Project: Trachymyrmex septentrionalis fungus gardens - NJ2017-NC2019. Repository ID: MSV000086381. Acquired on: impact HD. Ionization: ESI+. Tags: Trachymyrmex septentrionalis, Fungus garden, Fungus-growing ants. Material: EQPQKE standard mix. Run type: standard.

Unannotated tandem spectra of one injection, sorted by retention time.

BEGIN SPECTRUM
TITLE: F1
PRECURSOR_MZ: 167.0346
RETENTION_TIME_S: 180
  [167.0335,12%]
  [156.9755,4%]
  [153.0007,4%]
  [152.0024,12%]
  [151.0007,100%]
  [150.9504,6%]
  [149.0225,13%]
  [133.9908,8%]
  [132.9894,56%]
  [132.9368,5%]
  [124.0607,5%]
  [115.0243,3%]
  [114.9760,9%]
  [104.9526,4%]
  [102.9412,3%]
  [93.0070,5%]
  [91.0279,3%]
  [84.9293,4%]
  [74.9938,13%]
  [73.0147,4%]
END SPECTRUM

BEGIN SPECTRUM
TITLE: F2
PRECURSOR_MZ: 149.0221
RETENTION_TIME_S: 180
  [133.9910,12%]
  [132.9882,100%]
  [115.9764,9%]
  [114.9753,40%]
  [91.0261,10%]
  [74.9925,21%]
  [73.0132,31%]
  [60.9752,5%]
END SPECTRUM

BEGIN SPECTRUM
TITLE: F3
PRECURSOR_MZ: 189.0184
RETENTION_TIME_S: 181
  [170.0159,16%]
  [169.0150,100%]
  [167.0333,21%]
  [156.9788,5%]
  [152.0015,7%]
  [151.0014,56%]
  [149.0205,17%]
  [132.9903,32%]
  [114.9765,8%]
  [73.0135,7%]
END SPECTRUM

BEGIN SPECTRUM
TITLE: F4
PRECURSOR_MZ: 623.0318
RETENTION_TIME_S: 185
  [623.0319,100%]
  [558.0155,28%]
  [541.0065,10%]
  [540.0042,87%]
  [478.9855,4%]
  [477.9866,32%]
  [475.9900,19%]
  [457.9779,5%]
  [455.9837,16%]
  [415.9663,12%]
  [413.9705,15%]
  [395.9603,4%]
  [393.9637,19%]
  [373.9574,4%]
  [351.9512,8%]
  [333.9397,3%]
  [331.9453,10%]
  [291.9273,4%]
  [290.9160,3%]
  [289.9321,7%]
  [287.9367,4%]
  [269.9261,4%]
END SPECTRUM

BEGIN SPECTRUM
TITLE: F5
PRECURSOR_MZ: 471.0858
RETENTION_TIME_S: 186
  [471.0870,24%]
  [397.0318,4%]
  [396.0293,18%]
  [395.0229,67%]
  [378.0151,11%]
  [377.0107,57%]
  [363.0256,2%]
  [360.0031,7%]
  [358.9976,17%]
  [343.0309,6%]
  [341.9898,5%]
  [340.9886,25%]
  [327.0285,5%]
  [326.0237,15%]
  [325.0220,100%]
  [324.0141,17%]
  [308.0144,2%]
  [304.0428,8%]
  [303.0390,25%]
  [169.0270,17%]
  [84.9966,8%]
  [71.0146,3%]
END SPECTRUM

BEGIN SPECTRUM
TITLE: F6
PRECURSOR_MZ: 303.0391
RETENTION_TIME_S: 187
  [303.0393,100%]
  [286.0310,1%]
  [285.0277,5%]
  [275.0407,1%]
  [274.0345,3%]
  [258.0359,2%]
  [257.0316,10%]
  [247.0452,3%]
  [239.0186,1%]
  [230.0376,2%]
  [229.0344,15%]
  [228.0265,1%]
  [219.0483,1%]
  [213.0368,1%]
  [205.0316,1%]
  [202.0407,1%]
  [201.0371,7%]
  [187.0208,1%]
  [183.0120,2%]
  [179.0134,1%]
  [173.0396,2%]
  [166.0033,1%]
  [164.9974,7%]
  [163.0171,2%]
  [161.0382,1%]
  [155.0262,1%]
  [154.0005,1%]
  [152.9960,15%]
  [149.0002,1%]
  [145.0419,1%]
  [136.9993,10%]
  [135.0195,1%]
  [123.0179,1%]
  [121.0019,2%]
  [110.9806,2%]
  [109.0008,1%]
END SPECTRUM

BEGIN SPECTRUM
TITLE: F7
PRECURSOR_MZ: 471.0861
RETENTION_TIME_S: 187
  [471.0859,22%]
  [397.0205,5%]
  [396.0276,21%]
  [395.0221,89%]
  [379.0178,2%]
  [378.0150,11%]
  [377.0123,63%]
  [360.0000,4%]
  [358.9987,15%]
  [343.0339,5%]
  [341.9902,4%]
  [340.9879,21%]
  [327.0304,4%]
  [326.0237,17%]
  [325.0224,100%]
  [324.0160,14%]
  [304.0437,3%]
  [303.0387,21%]
  [169.0268,14%]
  [129.0316,2%]
  [84.9988,6%]
  [71.0153,3%]
END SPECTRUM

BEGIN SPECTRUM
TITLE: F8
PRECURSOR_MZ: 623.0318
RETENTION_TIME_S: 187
  [623.0320,100%]
  [558.0155,24%]
  [541.0069,8%]
  [540.0042,80%]
  [478.9860,4%]
  [477.9861,30%]
  [475.9902,17%]
  [457.9785,5%]
  [455.9831,14%]
  [415.9674,11%]
  [413.9704,12%]
  [393.9638,16%]
  [353.9468,4%]
  [351.9524,6%]
  [331.9440,9%]
  [291.9286,4%]
  [289.9312,5%]
END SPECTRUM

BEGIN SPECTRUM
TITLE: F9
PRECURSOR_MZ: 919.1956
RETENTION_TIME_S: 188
  [789.0992,2%]
  [662.0581,5%]
  [661.0508,13%]
  [643.0400,2%]
  [629.0532,3%]
  [473.0918,4%]
  [472.0898,22%]
  [471.0860,100%]
  [343.0345,3%]
  [326.0261,8%]
  [325.0226,46%]
  [304.0435,3%]
  [303.0393,12%]
  [169.0262,7%]
END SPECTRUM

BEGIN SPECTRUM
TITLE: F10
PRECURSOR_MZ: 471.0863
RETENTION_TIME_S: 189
  [471.0863,19%]
  [397.0314,3%]
  [396.0258,9%]
  [395.0230,50%]
  [378.0136,11%]
  [377.0091,45%]
  [363.0175,3%]
  [360.0054,5%]
  [358.9970,14%]
  [343.0338,4%]
  [341.9931,4%]
  [340.9880,14%]
  [326.0263,18%]
  [325.0230,100%]
  [324.0122,13%]
  [304.0461,4%]
  [303.0363,16%]
  [170.0311,4%]
  [169.0269,11%]
  [84.9977,10%]
END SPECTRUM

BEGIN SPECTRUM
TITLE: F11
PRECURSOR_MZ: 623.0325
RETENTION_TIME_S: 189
  [623.0324,100%]
  [558.0161,25%]
  [541.0081,9%]
  [540.0047,80%]
  [477.9868,30%]
  [475.9908,18%]
  [457.9807,4%]
  [455.9836,14%]
  [415.9670,11%]
  [413.9713,11%]
  [393.9650,17%]
  [373.9568,4%]
  [351.9532,7%]
  [331.9469,9%]
  [289.9309,5%]
  [269.9248,4%]
END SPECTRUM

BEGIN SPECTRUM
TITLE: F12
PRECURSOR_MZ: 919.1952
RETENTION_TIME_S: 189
  [775.1110,2%]
  [661.0633,2%]
  [629.0552,3%]
  [473.0905,4%]
  [472.0894,20%]
  [471.0855,100%]
  [343.0340,2%]
  [326.0273,7%]
  [325.0218,50%]
  [303.0402,5%]
  [169.0269,7%]
END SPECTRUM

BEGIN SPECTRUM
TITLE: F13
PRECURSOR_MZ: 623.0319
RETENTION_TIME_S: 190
  [623.0314,100%]
  [558.0153,29%]
  [541.0067,11%]
  [540.0040,84%]
  [477.9860,34%]
  [475.9910,20%]
  [457.9799,5%]
  [455.9838,18%]
  [415.9670,13%]
  [413.9713,12%]
  [395.9592,4%]
  [393.9652,20%]
  [373.9579,4%]
  [353.9485,5%]
  [351.9516,9%]
  [333.9403,4%]
  [331.9453,10%]
  [291.9276,4%]
  [289.9321,6%]
  [287.9356,4%]
  [269.9251,4%]
  [125.9658,4%]
END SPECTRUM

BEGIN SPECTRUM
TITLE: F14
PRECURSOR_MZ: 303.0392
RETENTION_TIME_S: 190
  [303.0391,100%]
  [285.0255,5%]
  [274.0333,4%]
  [257.0309,8%]
  [230.0360,2%]
  [229.0361,15%]
  [219.0481,3%]
  [201.0380,5%]
  [187.0202,2%]
  [164.9951,4%]
  [163.0172,1%]
  [153.9986,2%]
  [152.9957,15%]
  [136.9990,11%]
  [121.0017,2%]
END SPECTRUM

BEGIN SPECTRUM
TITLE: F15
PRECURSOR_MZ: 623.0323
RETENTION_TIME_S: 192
  [623.0314,100%]
  [558.0146,27%]
  [541.0075,9%]
  [540.0040,78%]
  [477.9852,30%]
  [475.9902,17%]
  [457.9806,4%]
  [455.9832,15%]
  [415.9653,10%]
  [413.9717,10%]
  [393.9641,17%]
  [353.9500,4%]
  [351.9515,5%]
  [331.9437,8%]
  [289.9315,5%]
END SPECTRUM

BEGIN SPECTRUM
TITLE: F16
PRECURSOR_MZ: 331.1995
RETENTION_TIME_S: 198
  [331.1982,100%]
  [329.1827,12%]
END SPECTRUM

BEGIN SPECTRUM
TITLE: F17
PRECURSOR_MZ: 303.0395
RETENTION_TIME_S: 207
  [303.0390,100%]
  [286.0319,1%]
  [285.0272,5%]
  [275.0412,1%]
  [274.0346,3%]
  [258.0350,1%]
  [257.0306,9%]
  [247.0459,2%]
  [239.0161,1%]
  [230.0376,2%]
  [229.0341,12%]
  [228.0277,1%]
  [219.0496,1%]
  [205.0319,1%]
  [201.0368,5%]
  [195.0109,1%]
  [187.0201,1%]
  [183.0110,2%]
  [173.0403,1%]
  [166.0028,1%]
  [164.9969,5%]
  [163.0178,1%]
  [155.0266,1%]
  [153.9992,1%]
  [152.9957,12%]
  [149.0011,1%]
  [136.9990,7%]
  [121.0028,1%]
  [110.9803,1%]
END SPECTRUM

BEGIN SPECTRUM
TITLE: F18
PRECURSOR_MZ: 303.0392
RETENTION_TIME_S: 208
  [303.0391,100%]
  [286.0316,1%]
  [285.0281,5%]
  [275.0414,1%]
  [274.0347,3%]
  [258.0347,2%]
  [257.0311,10%]
  [247.0457,3%]
  [239.0193,1%]
  [230.0376,2%]
  [229.0339,15%]
  [228.0256,1%]
  [219.0488,1%]
  [205.0316,1%]
  [202.0402,1%]
  [201.0368,6%]
  [195.0103,1%]
  [191.0157,1%]
  [187.0197,1%]
  [183.0110,2%]
  [173.0389,2%]
  [166.0034,1%]
  [164.9969,7%]
  [163.0172,2%]
  [161.0383,1%]
  [155.0277,1%]
  [153.9993,1%]
  [152.9956,15%]
  [149.0007,1%]
  [145.0417,1%]
  [138.0029,1%]
  [136.9991,8%]
  [123.0173,1%]
  [121.0022,2%]
  [110.9804,1%]
  [109.0009,1%]
END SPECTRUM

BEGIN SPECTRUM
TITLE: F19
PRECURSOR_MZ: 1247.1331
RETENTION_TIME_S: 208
  [984.0338,4%]
  [983.0361,9%]
  [680.0605,3%]
  [679.0607,10%]
  [665.0411,3%]
  [663.0562,6%]
  [662.0552,33%]
  [661.0500,100%]
  [659.0390,2%]
  [644.0425,6%]
  [643.0397,17%]
  [395.0215,8%]
  [377.0121,5%]
  [347.0045,10%]
  [304.0427,8%]
  [303.0390,34%]
END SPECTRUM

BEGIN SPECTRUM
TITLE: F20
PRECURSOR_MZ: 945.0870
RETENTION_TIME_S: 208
  [735.0142,4%]
  [717.0064,4%]
  [680.0691,6%]
  [679.0620,11%]
  [663.0538,9%]
  [662.0531,31%]
  [661.0516,100%]
  [644.0159,5%]
  [643.0441,16%]
  [396.0227,9%]
  [395.0206,50%]
  [378.0224,5%]
  [377.0104,24%]
  [359.0054,7%]
  [347.0052,27%]
  [340.9804,3%]
  [304.0417,10%]
  [303.0382,60%]
END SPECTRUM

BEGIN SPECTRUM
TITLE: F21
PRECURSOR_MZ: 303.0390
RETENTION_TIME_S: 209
  [303.0388,100%]
  [286.0311,1%]
  [285.0278,5%]
  [275.0403,1%]
  [274.0347,3%]
  [258.0340,2%]
  [257.0306,11%]
  [247.0457,3%]
  [239.0172,1%]
  [230.0376,2%]
  [229.0339,16%]
  [228.0261,1%]
  [219.0484,1%]
  [211.0222,1%]
  [205.0320,1%]
  [202.0408,1%]
  [201.0366,6%]
  [195.0101,1%]
  [187.0195,1%]
  [183.0110,2%]
  [173.0385,2%]
  [166.0033,1%]
  [164.9970,6%]
  [163.0170,2%]
  [161.0384,1%]
  [155.0274,1%]
  [153.9994,1%]
  [152.9956,17%]
  [149.0005,1%]
  [145.0415,1%]
  [138.0026,1%]
  [136.9991,9%]
  [123.0180,1%]
  [121.0024,2%]
  [110.9802,2%]
  [109.0008,1%]
END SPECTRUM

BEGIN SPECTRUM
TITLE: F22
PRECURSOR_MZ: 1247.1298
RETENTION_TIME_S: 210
  [983.0318,5%]
  [680.0679,4%]
  [679.0632,11%]
  [663.0562,8%]
  [662.0540,35%]
  [661.0502,100%]
  [659.0295,3%]
  [644.0443,5%]
  [643.0414,15%]
  [395.0219,12%]
  [377.0112,6%]
  [347.0067,6%]
  [325.0190,4%]
  [304.0406,6%]
  [303.0396,35%]
END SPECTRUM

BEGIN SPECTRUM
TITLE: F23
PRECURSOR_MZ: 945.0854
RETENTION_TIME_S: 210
  [679.0529,9%]
  [665.0377,4%]
  [663.0550,9%]
  [662.0546,44%]
  [661.0485,100%]
  [644.0180,7%]
  [643.0403,12%]
  [629.0445,4%]
  [396.0163,4%]
  [395.0230,22%]
  [378.0109,5%]
  [377.0045,7%]
  [359.0019,8%]
  [347.0044,29%]
  [344.9864,8%]
  [340.9814,7%]
  [304.0414,12%]
  [303.0375,69%]
END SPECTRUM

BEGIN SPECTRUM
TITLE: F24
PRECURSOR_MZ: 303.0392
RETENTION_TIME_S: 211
  [303.0387,100%]
  [286.0327,1%]
  [285.0271,6%]
  [275.0425,1%]
  [274.0338,4%]
  [258.0338,2%]
  [257.0309,10%]
  [247.0457,3%]
  [239.0181,1%]
  [230.0376,2%]
  [229.0338,17%]
  [228.0244,1%]
  [219.0485,1%]
  [207.0110,1%]
  [205.0322,1%]
  [202.0408,1%]
  [201.0372,7%]
  [195.0095,1%]
  [187.0200,1%]
  [183.0105,2%]
  [179.0151,1%]
  [173.0395,2%]
  [166.0039,1%]
  [164.9969,7%]
  [163.0172,2%]
  [155.0267,1%]
  [153.9995,1%]
  [152.9958,17%]
  [148.9998,1%]
  [145.0408,1%]
  [136.9990,8%]
  [135.0198,1%]
  [123.0180,1%]
  [121.0021,2%]
  [110.9800,2%]
  [108.9998,1%]
END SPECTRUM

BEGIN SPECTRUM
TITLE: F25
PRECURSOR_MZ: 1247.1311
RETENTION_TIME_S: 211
  [663.1015,5%]
  [663.0536,10%]
  [662.0540,35%]
  [661.0482,100%]
  [644.0431,8%]
  [643.0499,15%]
  [395.0216,13%]
  [377.0103,9%]
  [347.0056,8%]
END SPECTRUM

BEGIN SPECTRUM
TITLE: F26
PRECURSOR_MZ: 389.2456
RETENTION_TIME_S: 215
  [389.2453,100%]
  [383.0256,6%]
  [377.0100,7%]
  [366.0253,6%]
  [365.0180,16%]
  [358.9936,5%]
  [148.9987,15%]
END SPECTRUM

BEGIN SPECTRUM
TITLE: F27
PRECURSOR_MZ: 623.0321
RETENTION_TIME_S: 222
  [623.0319,100%]
  [558.0157,29%]
  [541.0053,9%]
  [540.0038,86%]
  [477.9859,34%]
  [475.9903,20%]
  [457.9783,6%]
  [455.9825,17%]
  [415.9668,12%]
  [413.9726,12%]
  [393.9641,19%]
  [353.9469,4%]
  [351.9518,7%]
  [331.9449,9%]
  [291.9276,3%]
  [290.9167,4%]
  [289.9312,6%]
  [287.9367,4%]
  [269.9246,4%]
END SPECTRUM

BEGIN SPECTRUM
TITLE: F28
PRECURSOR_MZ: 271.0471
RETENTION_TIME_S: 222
  [271.0468,100%]
  [243.0522,1%]
  [225.0391,1%]
  [163.0173,1%]
  [153.9993,1%]
  [152.9953,14%]
  [145.0042,1%]
  [121.0022,2%]
  [119.0227,3%]
END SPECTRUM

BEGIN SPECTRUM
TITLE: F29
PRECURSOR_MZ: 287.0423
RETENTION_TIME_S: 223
  [287.0433,100%]
  [269.0310,1%]
  [259.0454,2%]
  [258.0384,4%]
  [241.0348,2%]
  [231.0494,2%]
  [214.0413,1%]
  [213.0378,4%]
  [189.0351,1%]
  [185.0406,1%]
  [183.0099,1%]
  [171.0236,1%]
  [166.0021,1%]
  [164.9970,5%]
  [161.0386,1%]
  [157.0429,2%]
  [153.9996,1%]
  [152.9959,12%]
  [147.0208,2%]
  [136.9992,2%]
  [133.0037,1%]
  [121.0023,5%]
  [110.9800,1%]
  [107.0209,1%]
  [105.0051,1%]
END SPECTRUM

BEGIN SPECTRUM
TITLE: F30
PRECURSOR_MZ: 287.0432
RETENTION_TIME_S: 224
  [287.0432,100%]
  [269.0319,1%]
  [259.0453,2%]
  [258.0388,4%]
  [242.0398,1%]
  [241.0350,3%]
  [231.0496,3%]
  [229.0334,1%]
  [214.0416,1%]
  [213.0378,5%]
  [203.0527,1%]
  [197.0418,1%]
  [189.0361,1%]
  [185.0402,2%]
  [183.0093,2%]
  [171.0234,1%]
  [166.0009,1%]
  [164.9973,6%]
  [161.0380,1%]
  [157.0429,2%]
  [153.9993,1%]
  [152.9958,16%]
  [147.0209,2%]
  [145.0417,1%]
  [136.9993,2%]
  [135.0195,1%]
  [133.0038,1%]
  [121.0024,6%]
  [110.9804,1%]
  [107.0213,1%]
  [105.0055,1%]
END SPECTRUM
